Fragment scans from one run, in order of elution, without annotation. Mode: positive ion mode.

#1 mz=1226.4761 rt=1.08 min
            m/z (Th)    RelativeIntensity
            109.0284                    3
            127.0389                   34
            145.0495                  100
            163.0601                   45
            204.0864                    3
            271.0809                    6
            289.0916                    9
            325.1128                   50

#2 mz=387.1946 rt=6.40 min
            m/z (Th)    RelativeIntensity
            105.0699                   15
            119.0492                    7
            175.0154                   14
            231.0780                    4
            275.0677                   10
            331.1304                  100
            332.1337                   12
            387.1935                    7

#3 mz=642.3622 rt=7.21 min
            m/z (Th)    RelativeIntensity
            106.0650                    5
            122.0600                    7
            123.0415                    3
            123.0805                    5
            134.0601                    4
            140.0705                   11
            152.0705                   12
            170.0811                    4
            188.0916                   15
            206.1023                    4
            220.0370                   14
            339.2893                  100
            340.2927                   15
            540.3080                   33
            541.3113                    6
            558.3188                   17
            559.3226                    4
            570.3179                    3

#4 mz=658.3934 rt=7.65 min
            m/z (Th)    RelativeIntensity
            106.0650                    3
            122.0600                    8
            134.0600                    3
            140.0705                   11
            152.0706                   11
            170.0813                    4
            188.0917                   14
            206.1022                    4
            220.0368                   12
            294.0739                    3
            355.3205                  100
            356.3240                   15
            556.3395                   31
            557.3430                    7
            574.3503                   16
            575.3551                    3

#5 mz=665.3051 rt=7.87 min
            m/z (Th)    RelativeIntensity
            155.0103                   12
            173.0208                    3
            229.0469                    3
            339.2893                  100
            340.2926                   15
            523.4724                    7
            524.4751                    5

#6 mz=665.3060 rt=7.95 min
            m/z (Th)    RelativeIntensity
            155.0103                   11
            173.0210                    3
            229.0473                    3
            291.0030                    5
            339.2892                  100
            340.2926                   12
            523.4714                    5
            524.4755                    3

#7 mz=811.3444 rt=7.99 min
            m/z (Th)    RelativeIntensity
            109.1011                    3
            297.2172                    4
            455.1141                    5
            469.1294                   87
            470.1322                   11
            471.1451                    9
            497.1244                   13
            501.1201                    9
            515.1345                  100
            516.1374                   14
            551.5031                   18
            666.2710                    5
            793.3324                    3
            811.3444                   33

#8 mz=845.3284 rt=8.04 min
            m/z (Th)    RelativeIntensity
            100.0758                    3
            311.2329                    5
            353.0458                    3
            489.0981                   99
            490.1009                   12
            491.1137                    8
            517.0931                   15
            518.0969                    3
            535.1035                  100
            536.1070                   13
            700.2593                    3
            845.3288                   34

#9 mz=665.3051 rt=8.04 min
            m/z (Th)    RelativeIntensity
            155.0103                   12
            173.0210                    3
            229.0471                    3
            291.0029                    4
            339.2893                  100
            340.2927                   13
            475.2819                    3
            496.2693                    3
            523.4719                    6
            524.4746                    4

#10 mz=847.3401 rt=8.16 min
            m/z (Th)    RelativeIntensity
            107.0753                    1
            114.0791                    1
            116.0954                    1
            123.0415                    3
            123.0803                    1
            126.1670                    1
            137.0572                    2
            151.0840                    1
            168.9883                    1
            179.8843                    1
            185.1230                    1
            193.0835                    1
            195.0996                    1
            197.0785                    1
            283.0188                    2
            315.2025                    1
            317.2199                    6
            333.2152                    2
            335.2310                    1
            375.0300                    1
            391.3100                    1
            394.0456                    2
            467.3555                    1
            475.1155                    1
            492.1184                    1
            493.1279                    1
            509.1190                    1
            519.1034                    1
            520.1122                    1
            537.1165                   13
            538.1211                    1
            543.8947                    1
            611.0424                    1
            701.2620                    2
            761.7075                    1
            847.3417                  100

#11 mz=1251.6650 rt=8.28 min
            m/z (Th)    RelativeIntensity
            155.0103                   14
            265.0082                    4
            283.0187                   11
            317.0634                    4
            355.3205                  100
            356.3240                    9
            435.2871                    4
            457.2686                   21
            579.3298                    4
            637.3322                   43
            638.3353                    5

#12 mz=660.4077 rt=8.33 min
            m/z (Th)    RelativeIntensity
            155.0103                   13
            286.9902                   19
            355.3206                  100
            356.3241                   13
            435.2870                    3
            479.2507                   33
            480.2542                   18

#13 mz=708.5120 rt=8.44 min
            m/z (Th)    RelativeIntensity
            113.0596                    3
            123.0415                    5
            123.0803                    3
            439.2021                    6
            495.2658                   71
            496.2692                   14
            551.3283                  100
            552.3318                   21
            567.4989                   15
            568.5009                    4
            607.3908                   76
            608.3936                   18
            663.4529                   16
            664.4576                    7

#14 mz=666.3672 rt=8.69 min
            m/z (Th)    RelativeIntensity
            223.0518                    3
            271.2054                    6
            279.1145                    9
            335.1771                   10
            433.1535                    4
            453.1223                   11
            509.1849                   35
            565.2478                   11
            621.3104                  100
            622.3130                   27

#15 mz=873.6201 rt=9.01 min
            m/z (Th)    RelativeIntensity
            441.2973                   87
            442.2999                   14
            455.3129                  100
            456.3161                   12
            496.3401                    5

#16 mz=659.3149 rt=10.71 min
            m/z (Th)    RelativeIntensity
            286.9902                   39
            479.2509                  100
            480.2540                   15
            659.3145                   11

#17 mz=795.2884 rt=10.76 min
            m/z (Th)    RelativeIntensity
            225.0345                   12
            286.9901                   26
            308.9721                    9
            479.2507                  100
            480.2542                   12
            659.3141                   40
            660.3167                    7
            681.2960                   21
            682.2989                    4

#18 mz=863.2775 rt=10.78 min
            m/z (Th)    RelativeIntensity
            123.0415                    3
            158.9637                    3
            225.0343                   18
            226.9516                   14
            283.0184                   16
            284.0226                    6
            286.9904                   30
            308.9716                   13
            376.9604                    6
            479.2508                  100
            480.2548                   13
            580.5384                    3
            659.3146                   80
            660.3177                   12
            681.2962                   85
            682.2998                   17

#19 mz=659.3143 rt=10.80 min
            m/z (Th)    RelativeIntensity
            286.9901                   40
            479.2507                  100
            480.2540                   16
            659.3138                   12

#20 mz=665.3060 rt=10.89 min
            m/z (Th)    RelativeIntensity
            155.0103                   11
            173.0211                    3
            291.0028                    4
            339.2892                  100
            340.2927                   15
            475.2815                    3

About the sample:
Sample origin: Streptomyces sp.
Instrument: Q Exactive
Sample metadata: time: 14 days; extract: methanol; material: culture extract; medium: ISP-2 agar; method: C18 reversed phase, positive mode DDA, Q Exactive
Project: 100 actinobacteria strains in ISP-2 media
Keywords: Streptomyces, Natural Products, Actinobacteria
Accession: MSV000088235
